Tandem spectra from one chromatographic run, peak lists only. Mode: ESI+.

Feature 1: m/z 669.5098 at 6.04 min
(194.993 24%)
(217.104 19%)
(293.099 21%)
(339.228 58%)
(340.228 19%)
(507.419 100%)
(508.428 45%)
(667.372 25%)
(667.440 19%)
(667.515 28%)

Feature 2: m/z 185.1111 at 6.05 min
(102.050 8%)
(114.956 14%)
(116.966 10%)
(117.976 7%)
(134.960 7%)
(144.959 7%)
(161.967 9%)
(178.962 9%)
(180.979 11%)
(185.113 100%)

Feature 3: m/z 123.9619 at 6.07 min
(105.945 5%)
(115.961 15%)
(116.972 6%)
(121.962 6%)
(123.960 100%)

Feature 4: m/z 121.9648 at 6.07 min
(99.003 4%)
(121.963 100%)

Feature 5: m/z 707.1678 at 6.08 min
(223.066 8%)
(225.035 5%)
(285.010 5%)
(297.084 7%)
(299.080 7%)
(357.064 6%)
(371.103 11%)
(372.102 9%)
(373.088 5%)
(707.168 100%)

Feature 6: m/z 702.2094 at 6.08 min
(223.064 40%)
(225.041 30%)
(285.010 28%)
(299.062 64%)
(355.072 73%)
(356.072 36%)
(359.029 29%)
(371.104 100%)
(372.109 39%)
(429.094 64%)

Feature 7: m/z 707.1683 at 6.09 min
(223.063 8%)
(297.085 4%)
(299.075 4%)
(356.074 5%)
(357.069 4%)
(371.100 9%)
(372.098 6%)
(373.101 10%)
(431.081 4%)
(707.169 100%)

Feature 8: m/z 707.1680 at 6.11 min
(225.062 7%)
(239.070 6%)
(299.069 6%)
(357.064 6%)
(371.101 8%)
(430.097 13%)
(432.087 8%)
(447.111 7%)
(705.195 7%)
(707.171 100%)

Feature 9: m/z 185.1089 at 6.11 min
(115.957 10%)
(116.971 20%)
(118.964 6%)
(132.964 11%)
(140.993 14%)
(143.955 11%)
(161.971 17%)
(163.979 11%)
(180.995 8%)
(185.112 100%)

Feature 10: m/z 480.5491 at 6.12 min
(121.099 3%)
(192.179 3%)
(213.141 4%)
(369.163 3%)
(441.291 4%)
(441.322 4%)
(458.073 3%)
(477.394 3%)
(478.401 4%)
(480.552 100%)

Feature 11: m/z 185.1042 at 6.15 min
(114.943 25%)
(117.977 49%)
(123.080 24%)
(133.970 49%)
(143.076 24%)
(143.153 21%)
(143.953 72%)
(145.950 36%)
(161.968 100%)
(181.979 23%)

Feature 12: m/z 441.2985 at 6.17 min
(165.163 7%)
(167.051 8%)
(189.015 7%)
(197.064 7%)
(213.103 7%)
(299.136 9%)
(381.379 9%)
(381.424 9%)
(439.390 7%)
(441.301 100%)

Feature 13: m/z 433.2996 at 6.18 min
(197.009 10%)
(213.005 14%)
(229.004 33%)
(233.006 6%)
(269.091 7%)
(278.878 8%)
(281.104 17%)
(282.110 7%)
(283.090 11%)
(433.302 100%)

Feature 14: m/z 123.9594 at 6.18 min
(83.058 12%)
(94.057 6%)
(115.958 10%)
(116.968 6%)
(123.962 100%)

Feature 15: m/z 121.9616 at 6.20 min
(121.962 100%)
(122.056 5%)
(122.090 8%)

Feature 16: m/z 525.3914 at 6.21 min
(200.135 12%)
(271.128 27%)
(329.024 12%)
(439.318 12%)
(507.414 70%)
(508.421 59%)
(509.409 26%)
(510.408 17%)
(522.596 100%)
(523.601 69%)

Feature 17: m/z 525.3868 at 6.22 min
(271.124 14%)
(507.415 74%)
(507.451 33%)
(508.425 21%)
(509.398 60%)
(510.397 15%)
(522.594 100%)
(523.395 14%)
(523.506 14%)
(523.591 56%)

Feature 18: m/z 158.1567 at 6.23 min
(79.049 47%)
(102.088 28%)
(115.957 100%)
(119.945 34%)
(133.974 34%)
(135.970 31%)
(153.954 28%)

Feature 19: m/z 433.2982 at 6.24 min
(178.997 12%)
(180.979 8%)
(196.002 7%)
(197.008 22%)
(198.008 9%)
(214.992 9%)
(229.000 10%)
(267.095 8%)
(431.438 7%)
(433.297 100%)

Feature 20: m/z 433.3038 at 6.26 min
(178.996 8%)
(180.997 8%)
(197.014 18%)
(198.993 10%)
(210.988 14%)
(213.005 39%)
(214.979 10%)
(229.001 17%)
(267.086 11%)
(433.299 100%)

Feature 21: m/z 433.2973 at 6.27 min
(194.992 8%)
(197.009 14%)
(210.989 13%)
(213.005 15%)
(214.012 7%)
(228.999 27%)
(267.092 14%)
(281.104 16%)
(283.082 12%)
(433.299 100%)

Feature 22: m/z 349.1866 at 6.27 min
(181.052 5%)
(195.068 6%)
(239.118 7%)
(251.119 8%)
(272.996 7%)
(295.674 5%)
(347.168 10%)
(347.211 7%)
(347.251 13%)
(349.183 100%)

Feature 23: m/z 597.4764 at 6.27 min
(265.143 11%)
(343.169 15%)
(349.203 12%)
(379.261 12%)
(433.302 17%)
(507.415 100%)
(508.412 20%)
(509.408 14%)
(595.296 12%)
(595.383 12%)

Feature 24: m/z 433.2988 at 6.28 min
(179.000 7%)
(194.995 7%)
(197.010 13%)
(213.004 12%)
(214.983 7%)
(228.998 12%)
(247.013 8%)
(267.087 6%)
(281.105 12%)
(433.298 100%)

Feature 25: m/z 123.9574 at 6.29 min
(105.956 68%)
(107.056 49%)
(115.959 100%)

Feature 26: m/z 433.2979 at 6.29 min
(178.999 4%)
(194.996 9%)
(197.013 8%)
(198.992 5%)
(213.009 8%)
(229.000 11%)
(247.011 4%)
(267.088 6%)
(281.105 4%)
(433.298 100%)

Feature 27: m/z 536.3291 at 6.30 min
(282.283 40%)
(299.299 49%)
(309.109 49%)
(365.169 97%)
(366.172 39%)
(421.229 87%)
(422.233 50%)
(489.800 100%)
(490.811 30%)
(534.598 58%)

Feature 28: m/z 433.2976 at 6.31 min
(178.998 9%)
(194.997 6%)
(197.006 7%)
(210.989 8%)
(213.004 11%)
(229.001 7%)
(229.999 6%)
(265.069 6%)
(281.107 6%)
(433.300 100%)

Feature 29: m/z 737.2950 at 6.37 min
(109.062 5%)
(147.063 5%)
(149.092 7%)
(355.086 6%)
(433.298 10%)
(503.105 6%)
(569.385 100%)
(570.384 28%)
(571.390 6%)
(734.460 6%)

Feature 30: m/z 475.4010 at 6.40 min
(121.008 9%)
(137.007 13%)
(153.001 5%)
(171.013 11%)
(223.119 13%)
(239.110 9%)
(391.309 9%)
(392.307 5%)
(472.491 5%)
(475.400 100%)

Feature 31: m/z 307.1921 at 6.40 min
(193.006 4%)
(211.012 4%)
(223.115 3%)
(226.998 4%)
(250.135 3%)
(269.128 3%)
(269.979 3%)
(283.900 4%)
(292.182 4%)
(305.158 100%)

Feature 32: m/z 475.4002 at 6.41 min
(121.008 5%)
(137.005 6%)
(153.002 6%)
(171.012 16%)
(223.117 12%)
(224.117 4%)
(239.111 9%)
(391.306 15%)
(392.311 6%)
(475.400 100%)

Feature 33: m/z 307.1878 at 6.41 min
(139.999 3%)
(171.012 4%)
(235.114 3%)
(236.975 4%)
(250.982 4%)
(259.268 3%)
(277.018 3%)
(293.188 3%)
(305.158 100%)
(305.330 4%)

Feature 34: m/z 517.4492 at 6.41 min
(121.010 14%)
(223.120 23%)
(239.109 27%)
(393.315 16%)
(457.403 16%)
(459.308 16%)
(475.401 100%)
(476.402 24%)
(477.394 18%)
(517.445 27%)

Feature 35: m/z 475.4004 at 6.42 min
(121.011 10%)
(137.006 13%)
(153.001 13%)
(171.013 12%)
(172.015 5%)
(221.102 4%)
(223.117 11%)
(239.112 14%)
(391.304 11%)
(475.402 100%)

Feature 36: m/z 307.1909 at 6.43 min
(92.057 4%)
(211.079 3%)
(226.104 3%)
(241.117 3%)
(248.946 3%)
(266.968 3%)
(283.697 3%)
(296.176 3%)
(305.157 100%)
(305.238 3%)

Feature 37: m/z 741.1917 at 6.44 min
(167.053 37%)
(299.061 100%)
(300.063 35%)
(355.071 56%)
(357.069 30%)
(359.028 35%)
(415.034 34%)
(429.091 44%)
(503.107 53%)
(505.104 30%)

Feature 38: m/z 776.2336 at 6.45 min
(285.010 28%)
(299.060 41%)
(355.071 100%)
(356.068 22%)
(371.099 60%)
(372.103 22%)
(373.096 27%)
(429.086 29%)
(445.123 27%)
(446.123 25%)

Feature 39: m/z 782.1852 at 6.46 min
(223.061 15%)
(224.067 10%)
(301.060 11%)
(357.064 18%)
(371.105 11%)
(372.101 22%)
(373.111 11%)
(448.119 11%)
(701.570 9%)
(782.193 100%)

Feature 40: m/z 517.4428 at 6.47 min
(150.945 9%)
(171.010 10%)
(239.117 17%)
(391.305 23%)
(475.398 100%)
(476.400 43%)
(477.409 12%)
(515.392 16%)
(515.510 10%)
(517.448 40%)

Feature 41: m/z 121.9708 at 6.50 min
(103.952 100%)

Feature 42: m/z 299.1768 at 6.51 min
(135.091 53%)
(141.087 53%)
(141.127 82%)
(143.103 60%)
(164.074 60%)
(195.108 73%)
(223.179 57%)
(259.987 55%)
(283.181 100%)
(297.146 60%)

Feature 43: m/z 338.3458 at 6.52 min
(125.127 17%)
(183.152 13%)
(190.901 13%)
(256.169 13%)
(276.284 12%)
(296.107 12%)
(303.311 17%)
(313.724 13%)
(336.123 14%)
(338.343 100%)

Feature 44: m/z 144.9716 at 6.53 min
(121.962 100%)
(122.965 3%)
(123.961 2%)
(131.959 12%)

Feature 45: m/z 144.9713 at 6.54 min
(121.963 100%)
(123.962 6%)
(131.958 13%)

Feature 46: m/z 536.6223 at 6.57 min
(173.075 27%)
(282.278 75%)
(283.282 33%)
(299.301 72%)
(316.801 27%)
(381.802 71%)
(421.225 28%)
(426.794 56%)
(471.782 35%)
(489.802 100%)

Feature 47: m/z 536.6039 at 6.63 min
(282.277 22%)
(299.311 46%)
(381.801 22%)
(426.798 33%)
(471.785 27%)
(489.809 100%)
(490.809 20%)
(507.825 23%)
(533.391 21%)
(534.604 25%)

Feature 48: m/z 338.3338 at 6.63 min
(109.098 85%)
(114.091 96%)
(115.091 57%)
(156.135 89%)
(181.154 80%)
(209.080 67%)
(209.188 70%)
(279.090 59%)
(321.325 98%)
(336.119 100%)

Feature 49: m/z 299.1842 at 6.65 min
(133.075 7%)
(158.987 6%)
(189.112 9%)
(240.266 6%)
(251.040 7%)
(254.179 12%)
(261.256 6%)
(283.180 12%)
(284.178 8%)
(299.185 100%)

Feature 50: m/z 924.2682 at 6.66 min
(299.063 59%)
(355.069 100%)
(356.071 30%)
(371.102 94%)
(372.106 43%)
(429.089 61%)
(430.093 37%)
(445.119 34%)
(922.008 18%)
(924.268 17%)

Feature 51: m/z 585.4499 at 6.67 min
(111.078 2%)
(227.059 3%)
(312.340 2%)
(414.255 3%)
(499.487 3%)
(527.538 3%)
(541.099 3%)
(558.024 10%)
(583.554 3%)
(585.449 100%)

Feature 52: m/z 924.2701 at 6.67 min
(223.063 30%)
(285.008 27%)
(299.065 31%)
(355.070 94%)
(356.071 28%)
(359.026 39%)
(371.100 100%)
(429.088 34%)
(445.117 57%)
(446.120 33%)

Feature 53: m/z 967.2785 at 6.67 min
(299.068 33%)
(355.072 100%)
(359.027 49%)
(371.105 61%)
(372.102 54%)
(429.090 92%)
(430.096 35%)
(431.087 33%)
(445.112 39%)
(446.118 38%)

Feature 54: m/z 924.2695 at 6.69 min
(297.080 15%)
(299.060 16%)
(355.071 57%)
(356.072 31%)
(357.066 18%)
(359.026 24%)
(371.102 100%)
(373.093 16%)
(429.090 40%)
(445.123 28%)

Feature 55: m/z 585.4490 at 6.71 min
(209.085 2%)
(218.935 2%)
(333.162 1%)
(425.746 1%)
(558.027 5%)
(582.500 2%)
(583.283 2%)
(583.349 2%)
(583.563 4%)
(585.448 100%)

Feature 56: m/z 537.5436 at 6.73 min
(281.297 20%)
(282.276 47%)
(283.297 20%)
(299.303 45%)
(363.790 17%)
(381.794 15%)
(426.798 33%)
(489.804 100%)
(507.820 17%)
(537.537 59%)

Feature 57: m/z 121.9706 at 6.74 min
(103.958 89%)
(119.013 100%)

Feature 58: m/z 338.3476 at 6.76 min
(85.094 38%)
(132.091 23%)
(149.125 29%)
(209.068 23%)
(222.121 25%)
(254.246 29%)
(321.313 41%)
(322.309 35%)
(336.126 52%)
(338.344 100%)

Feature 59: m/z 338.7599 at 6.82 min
(123.073 9%)
(184.171 17%)
(220.139 10%)
(263.226 10%)
(297.113 13%)
(314.238 17%)
(321.317 24%)
(324.252 13%)
(337.053 14%)
(337.106 100%)

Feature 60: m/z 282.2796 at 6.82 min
(83.080 9%)
(85.095 10%)
(89.056 17%)
(131.098 9%)
(184.104 9%)
(188.068 8%)
(237.168 12%)
(241.886 8%)
(261.895 19%)
(282.280 100%)

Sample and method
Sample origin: Homo sapiens
Mass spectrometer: maXis
Study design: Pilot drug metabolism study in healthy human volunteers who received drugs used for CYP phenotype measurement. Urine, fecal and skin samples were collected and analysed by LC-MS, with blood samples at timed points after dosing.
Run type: standard
Title: DrugMetabolism
